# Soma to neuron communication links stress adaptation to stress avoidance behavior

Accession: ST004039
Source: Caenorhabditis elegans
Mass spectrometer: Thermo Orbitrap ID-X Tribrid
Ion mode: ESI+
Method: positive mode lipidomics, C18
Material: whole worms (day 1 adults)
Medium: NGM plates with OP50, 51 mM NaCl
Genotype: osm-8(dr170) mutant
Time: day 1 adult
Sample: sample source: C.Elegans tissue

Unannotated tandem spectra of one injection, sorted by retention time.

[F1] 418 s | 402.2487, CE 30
59.0605 35
88.1119 100
89.0146 28
102.1278 49
119.1536 26
144.9611 28
189.1490 28
214.7949 27
365.9928 30

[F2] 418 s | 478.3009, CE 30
59.0602 18
88.1119 100
97.0648 12
322.7971 8

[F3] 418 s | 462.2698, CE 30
72.9869 35
72.9928 35
88.1120 100
97.0647 48
99.0450 47
101.8971 35
102.1280 65

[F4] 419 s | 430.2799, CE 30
55.6789 24
83.1594 26
88.1120 100
101.6014 24
148.6576 24
165.2350 32

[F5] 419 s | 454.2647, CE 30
73.0445 54
88.1120 100
93.1174 69
137.9252 57
177.9695 62

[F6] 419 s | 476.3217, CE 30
59.0602 100
70.0341 44
74.0962 52
88.1118 85

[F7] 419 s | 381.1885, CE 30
55.2946 55
69.8854 57
101.2252 57
161.1750 60
183.4972 53
381.1906 100

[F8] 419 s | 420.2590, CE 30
59.0603 77
113.0599 100
238.1938 77
274.9191 75

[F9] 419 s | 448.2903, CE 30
51.5477 13
54.5393 13
75.8991 13
88.1118 100
193.2709 15
319.6604 14

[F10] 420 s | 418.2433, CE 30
59.0601 48
88.1119 100
99.0437 34
137.1030 33
169.0002 27
169.2106 31
278.9908 28

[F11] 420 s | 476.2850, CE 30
56.0524 50
59.0602 75
67.0136 50
74.0961 61
88.1116 100
99.0440 67
102.1273 47
113.0601 53
146.8671 57

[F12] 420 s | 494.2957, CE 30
73.3704 89
90.5827 87
99.0442 100
277.1543 90

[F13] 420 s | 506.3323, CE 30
59.0603 42
84.9920 26
88.1120 100
97.0647 33
123.0802 30
298.1672 29
474.4676 29

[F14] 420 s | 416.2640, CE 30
74.9845 29
88.1120 100
99.0434 34
102.1285 48
195.9263 35

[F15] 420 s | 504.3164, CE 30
88.1118 100
97.0650 49
102.1276 64
113.0597 55
179.8596 33

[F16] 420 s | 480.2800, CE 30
88.1121 100
97.0648 94
141.8587 55
197.1270 55

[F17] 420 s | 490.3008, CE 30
88.1119 100
102.1273 39
135.9225 28
201.8757 31
349.4125 32

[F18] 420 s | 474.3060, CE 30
59.0602 47
88.1120 100
185.0959 24
443.7116 26

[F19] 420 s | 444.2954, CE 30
59.0603 34
88.1120 100
115.0222 27
398.7609 28

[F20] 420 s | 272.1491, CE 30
58.0467 44
111.0439 72
167.1059 100
195.1369 65
255.1229 56
272.1516 53

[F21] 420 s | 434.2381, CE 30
59.0604 44
88.1119 100
162.9770 37
166.1722 31
250.7853 35
259.1440 37
406.4436 39

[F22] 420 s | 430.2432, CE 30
53.9897 29
88.1120 100
94.0792 26
172.3053 31

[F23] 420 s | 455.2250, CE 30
59.0603 100
72.2656 66
73.7140 65
86.9632 66
122.5882 66
165.1554 87

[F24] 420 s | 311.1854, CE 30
50.2007 88
164.2011 100
203.9760 81

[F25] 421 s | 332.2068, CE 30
51.9370 79
88.1122 97
93.9673 61
130.8231 58
169.0861 100

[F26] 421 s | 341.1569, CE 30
92.1074 30
97.0647 47
100.1121 100
139.9850 31
281.8200 28

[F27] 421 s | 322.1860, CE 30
61.1573 92
113.8246 100
129.8027 92
196.2787 94
243.2309 96
276.7604 87

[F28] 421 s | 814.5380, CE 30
86.0961 5
87.0673 3
98.8864 2
184.0521 5
184.0731 100
203.8212 2
367.2286 3
644.5211 3

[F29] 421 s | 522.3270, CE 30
89.0034 89
93.9345 100
109.0636 84
122.9221 79

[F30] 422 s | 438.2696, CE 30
54.1282 63
67.7896 80
72.2131 66
89.0598 100
100.4075 66
135.6973 92
191.4077 66
239.1489 82
251.5538 69
429.7953 82
